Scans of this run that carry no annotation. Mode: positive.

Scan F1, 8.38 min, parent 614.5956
313.275=22.9; 327.290=4.2; 341.306=23.4; 579.536=100.0

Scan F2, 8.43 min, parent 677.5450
264.272=4.1; 311.241=1.9; 579.537=11.0; 612.604=2.5; 630.621=26.2; 637.634=2.5; 648.625=2.7; 648.651=1.6; 655.572=15.3; 655.639=36.4; 677.548=100.0

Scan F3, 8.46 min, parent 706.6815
59.063=24.5; 149.023=5.8; 279.160=5.5; 385.333=18.9; 391.288=13.5; 551.338=3.9; 608.394=4.3; 645.549=4.2; 651.590=12.7; 663.463=12.8; 664.457=17.3; 670.611=88.3; 680.669=16.8; 681.669=14.1; 686.454=4.8; 686.592=31.7; 706.682=100.0

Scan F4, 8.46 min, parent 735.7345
88.113=9.4; 184.072=26.6; 385.332=11.0; 391.284=7.3; 630.624=9.4; 651.604=9.6; 663.458=10.3; 664.465=8.8; 670.610=55.5; 680.669=7.8; 681.670=9.9; 686.442=5.0; 686.591=23.4; 706.685=100.0; 735.737=38.3

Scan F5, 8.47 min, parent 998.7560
184.073=14.1; 385.330=1.0; 630.623=1.5; 664.461=1.6; 670.612=7.4; 680.668=1.6; 681.684=1.1; 686.594=3.0; 706.685=12.6; 735.573=25.6; 735.734=9.9; 998.761=100.0

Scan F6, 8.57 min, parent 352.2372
74.097=31.6; 301.141=100.0; 309.225=7.3; 337.212=9.2

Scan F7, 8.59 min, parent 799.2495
149.023=4.2; 301.140=11.8; 307.102=5.8; 366.269=6.0; 391.286=5.4; 392.290=7.2; 413.268=100.0; 425.318=9.3; 442.334=11.1; 492.404=5.3; 750.557=93.1

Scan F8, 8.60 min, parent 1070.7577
184.073=2.3; 887.691=10.5; 1011.682=18.1; 1048.777=36.5; 1067.335=2.0; 1070.756=100.0

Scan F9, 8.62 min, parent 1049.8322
184.073=100.0; 185.075=24.7; 813.672=4.3; 937.667=5.1; 996.746=16.4; 1046.429=38.2

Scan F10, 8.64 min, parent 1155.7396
1011.686=3.1; 1048.778=48.7; 1049.776=40.5; 1070.755=29.9; 1071.760=2.3; 1077.805=12.3; 1097.783=4.8; 1111.762=2.1; 1135.707=4.7; 1135.863=9.7; 1155.739=100.0

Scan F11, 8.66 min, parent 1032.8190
184.072=8.5; 439.379=9.9; 618.623=6.1; 650.649=14.1; 656.583=17.9; 668.641=46.2; 974.763=100.0; 1032.812=38.3

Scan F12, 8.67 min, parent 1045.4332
184.073=4.4; 656.583=5.8; 668.651=15.0; 974.760=100.0; 1032.813=27.3

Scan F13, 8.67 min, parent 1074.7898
184.073=10.9; 974.764=1.4; 1032.810=0.6; 1071.361=4.2; 1074.790=100.0

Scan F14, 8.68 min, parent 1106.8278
184.073=10.5; 1048.776=100.0; 1074.793=98.6; 1106.830=35.4

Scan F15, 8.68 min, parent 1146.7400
1048.777=100.0; 1074.794=19.4; 1106.827=25.3; 1146.746=19.6

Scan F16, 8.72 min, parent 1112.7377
913.700=12.0; 1037.694=17.5; 1096.772=100.0; 1112.746=45.8

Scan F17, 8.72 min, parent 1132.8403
1074.791=100.0; 1096.771=13.4; 1112.746=26.2; 1132.846=39.1

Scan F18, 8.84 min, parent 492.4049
102.127=34.3; 301.141=29.0; 413.266=100.0; 492.405=7.8

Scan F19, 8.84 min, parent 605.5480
301.141=28.4; 413.265=100.0; 492.402=7.2; 605.545=16.5

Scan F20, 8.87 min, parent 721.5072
341.306=13.0; 607.567=100.0; 642.600=8.0

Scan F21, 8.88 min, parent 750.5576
88.112=10.8; 341.304=4.5; 580.541=2.7; 607.567=63.2; 642.608=5.0; 721.493=48.4; 750.560=100.0

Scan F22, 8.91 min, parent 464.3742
74.097=63.9; 198.989=10.5; 289.194=4.4; 347.240=5.9; 423.243=5.6; 423.278=6.9; 440.237=7.2; 440.297=100.0; 440.337=18.1; 464.379=28.6

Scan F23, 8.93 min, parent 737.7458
264.269=4.3; 632.636=26.3; 650.469=48.6; 650.645=6.4; 672.503=4.7; 672.627=100.0; 737.754=4.2

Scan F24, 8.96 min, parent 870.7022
301.140=100.0; 579.291=13.8; 579.533=14.7; 870.700=14.2

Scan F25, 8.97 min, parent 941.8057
184.072=31.8; 301.140=44.2; 525.430=5.7; 579.290=9.3; 579.535=12.3; 685.564=2.2; 812.628=2.2; 835.701=2.2; 853.681=3.2; 870.428=6.1; 870.521=2.0; 870.557=2.0; 870.614=4.5; 870.706=42.8; 870.838=1.9; 924.726=1.9; 941.801=100.0

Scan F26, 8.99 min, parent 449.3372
59.062=36.5; 301.141=100.0; 449.340=13.5

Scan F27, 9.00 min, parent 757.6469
59.062=4.8; 301.142=7.7; 413.266=26.5; 579.536=8.7; 601.517=9.5; 647.460=100.0; 691.415=5.3; 699.501=32.2; 699.596=71.1; 757.642=45.7

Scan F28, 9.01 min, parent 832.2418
184.073=24.9; 355.070=7.2; 647.461=10.2; 699.505=4.0; 699.604=6.7; 757.646=5.5; 760.589=61.0; 788.620=100.0; 832.243=38.5

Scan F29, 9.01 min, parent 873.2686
184.072=8.6; 299.060=6.9; 355.070=17.4; 647.472=4.8; 699.603=7.6; 760.589=49.7; 788.614=100.0; 832.241=68.6; 832.582=11.9; 832.720=4.2; 873.269=13.7

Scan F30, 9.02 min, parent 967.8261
184.073=23.4; 355.073=8.8; 647.457=10.0; 699.496=4.4; 699.603=5.3; 757.651=7.9; 760.587=58.6; 788.618=100.0; 832.243=63.4; 832.582=9.6; 832.667=4.9; 873.274=32.6; 967.822=70.3

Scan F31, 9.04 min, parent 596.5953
149.023=100.0; 167.034=4.6; 279.160=9.0; 391.284=32.6; 483.360=9.9; 500.379=20.9; 579.563=6.6; 596.597=50.1

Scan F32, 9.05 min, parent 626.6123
149.024=42.2; 167.037=6.6; 279.162=15.4; 283.262=4.2; 311.295=6.0; 312.331=9.3; 391.284=43.6; 483.362=11.1; 500.385=18.3; 579.567=4.1; 596.350=8.9; 596.602=100.0; 609.495=4.7; 626.615=83.9

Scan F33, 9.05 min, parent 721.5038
59.063=6.2; 391.281=9.4; 500.381=4.1; 596.600=32.4; 626.538=4.5; 626.613=36.7; 666.607=100.0; 721.495=50.9

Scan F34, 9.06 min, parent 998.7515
184.073=25.2; 596.591=7.2; 626.618=8.2; 666.608=24.6; 721.498=27.2; 762.601=100.0; 998.759=62.9

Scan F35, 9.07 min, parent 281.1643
121.026=4.3; 122.033=4.4; 123.036=5.0; 149.023=63.6; 150.026=91.9; 151.028=100.0; 206.091=5.8; 207.091=13.3; 281.167=9.0

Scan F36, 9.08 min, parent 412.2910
59.050=5.7; 149.023=56.2; 150.026=76.9; 151.028=100.0; 175.132=6.3; 205.088=4.5; 206.089=5.6; 207.091=15.6; 281.165=10.4; 395.270=25.2; 412.290=29.1

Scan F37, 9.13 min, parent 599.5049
175.133=3.4; 233.175=2.7; 291.114=2.5; 302.144=11.6; 347.177=9.7; 367.269=49.0; 384.221=2.8; 384.333=56.8; 403.238=7.0; 459.303=7.7; 599.504=100.0

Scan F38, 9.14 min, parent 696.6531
297.278=9.6; 325.308=8.8; 347.179=6.0; 367.269=11.7; 384.332=11.3; 412.378=6.5; 440.411=7.6; 459.300=6.3; 579.532=8.4; 581.536=97.9; 599.503=100.0; 678.674=7.6; 694.382=5.8

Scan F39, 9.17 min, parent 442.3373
59.052=4.5; 175.132=5.3; 360.351=100.0; 425.309=20.2; 440.302=21.2; 442.339=15.9

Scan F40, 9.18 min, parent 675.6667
281.283=6.2; 360.351=60.8; 638.591=11.8; 640.627=100.0; 641.694=36.6; 642.084=30.7; 642.120=6.7; 642.300=24.0; 642.473=55.0; 642.667=21.6; 642.881=34.2; 658.638=7.5; 675.664=8.8

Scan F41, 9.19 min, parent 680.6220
360.352=1.4; 551.326=0.5; 607.391=0.7; 640.629=3.1; 645.642=1.4; 663.454=2.1; 678.455=5.5; 680.620=100.0

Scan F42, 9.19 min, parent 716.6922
59.063=20.3; 680.622=100.0; 716.693=57.5

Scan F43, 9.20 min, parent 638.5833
295.223=7.1; 309.242=4.7; 327.254=7.5; 362.298=5.1; 362.359=100.0; 509.191=6.8; 621.313=14.7; 621.609=4.5

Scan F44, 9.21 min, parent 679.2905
361.358=7.4; 362.360=8.6; 363.361=5.2; 641.630=6.2; 642.636=7.8; 643.641=100.0; 644.643=36.1

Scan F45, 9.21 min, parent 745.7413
88.113=5.7; 643.639=22.1; 644.645=23.4; 679.617=100.0; 745.740=5.7

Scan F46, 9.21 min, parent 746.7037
88.112=6.2; 643.639=21.7; 644.641=22.9; 679.617=100.0; 746.708=9.1

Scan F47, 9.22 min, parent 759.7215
102.091=6.6; 102.128=5.3; 640.628=12.1; 643.638=16.3; 644.641=23.2; 679.614=100.0; 680.618=5.3; 745.736=6.7; 746.580=4.6; 746.705=18.4; 759.731=11.3

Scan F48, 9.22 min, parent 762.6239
184.072=14.1; 640.629=9.8; 643.637=7.6; 644.640=10.0; 679.613=39.9; 680.620=100.0; 702.597=7.6; 745.742=4.4; 746.717=5.1; 759.600=8.4; 759.733=7.3

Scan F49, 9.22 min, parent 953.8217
184.072=8.7; 205.085=5.5; 279.159=29.8; 640.628=63.0; 675.664=18.1; 679.613=18.5; 680.624=100.0; 702.603=5.6; 762.613=69.5

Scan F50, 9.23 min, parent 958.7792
301.141=28.5; 640.630=10.1; 680.622=100.0; 762.613=6.6; 958.777=31.2

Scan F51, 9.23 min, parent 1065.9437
149.023=5.4; 301.141=18.1; 391.285=46.7; 640.629=32.3; 675.662=10.9; 680.623=100.0; 958.775=28.1; 1065.941=7.7

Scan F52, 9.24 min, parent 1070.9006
391.284=32.2; 413.267=79.8; 640.630=32.1; 675.668=7.5; 680.622=100.0; 958.780=9.3; 1065.944=8.7; 1070.900=82.0

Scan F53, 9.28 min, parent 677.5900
360.352=6.0; 361.356=11.3; 362.359=8.0; 640.626=4.6; 641.633=5.0; 642.635=100.0

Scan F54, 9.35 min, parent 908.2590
239.095=4.1; 299.060=5.2; 355.070=13.4; 359.026=5.4; 429.090=19.1; 431.088=4.3; 491.339=4.5; 743.624=16.5; 761.632=5.0; 778.661=17.3; 906.259=100.0; 906.700=6.2; 908.259=67.7

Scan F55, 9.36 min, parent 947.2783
59.063=5.6; 355.070=7.4; 429.088=13.1; 430.091=4.4; 431.086=7.2; 723.532=6.0; 743.614=9.8; 778.663=9.4; 906.259=66.9; 908.258=100.0; 908.542=13.4; 908.792=5.4; 947.287=69.5

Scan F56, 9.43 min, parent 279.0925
121.029=13.1; 149.023=100.0; 149.822=4.6; 205.085=15.8

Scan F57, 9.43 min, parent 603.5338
121.028=11.7; 149.023=100.0; 197.080=6.2; 603.535=58.8

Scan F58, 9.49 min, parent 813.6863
149.132=5.9; 163.148=4.1; 177.164=4.1; 197.081=94.9; 198.084=20.2; 237.113=8.0; 263.128=5.3; 600.560=4.1; 628.539=5.8; 714.556=4.8; 764.609=4.6; 778.623=12.3; 795.632=12.9; 796.635=100.0

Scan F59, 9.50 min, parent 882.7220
197.081=13.8; 697.521=5.6; 778.628=4.1; 796.635=35.9; 813.659=100.0; 882.735=27.1

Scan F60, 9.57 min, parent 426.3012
59.051=3.2; 101.059=10.0; 159.064=2.5; 159.101=3.5; 175.131=3.5; 217.144=5.5; 233.171=2.7; 372.884=2.6; 409.278=58.3; 426.305=100.0

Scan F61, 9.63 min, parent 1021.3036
59.062=7.9; 184.073=8.3; 603.536=32.6; 723.507=6.1; 723.628=18.3; 763.601=52.3; 1021.310=100.0

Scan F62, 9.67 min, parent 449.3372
59.063=34.0; 301.140=14.7; 366.265=18.8; 413.267=100.0; 449.337=10.3

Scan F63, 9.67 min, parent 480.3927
88.112=21.4; 89.115=7.8; 301.141=15.2; 366.264=15.4; 413.268=97.7; 449.340=22.1; 478.386=100.0

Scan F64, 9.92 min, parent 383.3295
279.093=9.1; 301.142=62.3; 366.262=100.0; 383.331=66.1

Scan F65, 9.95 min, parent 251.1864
53.043=7.9; 58.889=5.6; 59.051=64.4; 59.064=19.1; 121.028=37.9; 131.071=16.6; 134.143=8.4; 149.020=100.0; 149.046=17.7; 149.066=13.3; 205.080=5.2; 205.118=5.2; 251.185=79.7

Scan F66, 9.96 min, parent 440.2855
59.052=8.3; 87.045=6.7; 149.023=100.0; 175.131=7.4; 198.991=7.0; 199.964=5.9; 203.123=5.1; 231.161=7.2; 309.226=6.0; 319.204=7.5; 337.224=34.7; 352.188=5.7; 352.248=10.2; 352.271=6.4; 352.361=50.2; 354.261=14.0; 354.288=11.3; 354.362=10.0

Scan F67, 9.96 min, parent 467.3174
149.022=100.0; 175.131=10.8; 198.988=21.1; 203.129=19.4; 261.170=9.1; 337.223=28.6; 352.159=26.4; 352.235=33.2; 352.251=23.7; 352.361=75.1; 354.207=10.6; 354.248=25.8; 354.267=35.0; 354.366=16.5; 423.264=27.3; 440.281=72.6; 440.308=58.4; 440.328=37.4

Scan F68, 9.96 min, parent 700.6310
143.015=67.2; 149.022=81.1; 161.031=23.9; 203.131=24.7; 337.223=77.3; 352.244=29.9; 352.358=98.7; 354.235=23.2; 354.255=31.1; 413.305=34.7; 440.280=100.0; 440.331=94.1; 467.312=68.8; 580.537=44.8; 602.513=42.1; 602.533=32.0; 683.595=52.4; 683.622=41.6

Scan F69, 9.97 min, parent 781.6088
197.079=10.8; 337.223=12.4; 352.248=13.5; 352.357=17.6; 413.309=18.7; 440.287=27.5; 440.326=14.4; 467.322=9.0; 580.539=24.1; 602.526=26.7; 683.602=30.9; 700.492=100.0; 700.589=10.8; 700.637=22.0; 700.693=8.0; 746.615=14.1; 763.772=9.7; 781.620=63.2

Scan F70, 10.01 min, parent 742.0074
301.140=6.0; 577.850=4.4; 579.536=100.0; 694.541=16.8; 742.003=29.1

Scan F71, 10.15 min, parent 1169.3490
355.071=4.7; 429.087=6.4; 825.699=15.7; 891.249=9.0; 1128.318=100.0; 1128.879=7.8; 1169.334=63.1

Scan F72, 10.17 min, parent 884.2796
547.470=2.1; 549.486=4.7; 551.505=3.5; 573.489=9.9; 575.505=6.8; 578.819=2.2; 579.824=23.7; 580.828=21.8; 581.831=9.1; 601.523=1.8; 611.880=12.7; 612.885=10.8; 613.891=4.0; 829.734=2.0; 846.759=41.3; 884.287=100.0

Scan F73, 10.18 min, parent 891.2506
579.821=10.7; 580.830=9.0; 581.835=3.7; 611.880=6.1; 612.887=4.6; 613.893=2.0; 846.757=4.0; 884.286=43.8; 884.777=2.0; 891.254=100.0

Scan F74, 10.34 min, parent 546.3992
121.063=5.0; 133.089=5.3; 150.024=4.2; 175.132=22.0; 183.980=9.1; 224.018=4.6; 233.173=18.0; 301.133=5.3; 302.147=39.0; 367.271=100.0; 384.056=6.0; 384.210=11.9; 384.280=11.2; 384.297=18.9; 384.334=91.0; 529.377=5.3; 546.402=23.8

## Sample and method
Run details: run type: pooled QC; method: QTOF positive mode
Dataset: Metabolomics Workbench ST000681 - GNPS - Retinal tissue knockout to study efflux of cholesterol (AGCA1/G1 double KO - TY and LysM cre)
Repository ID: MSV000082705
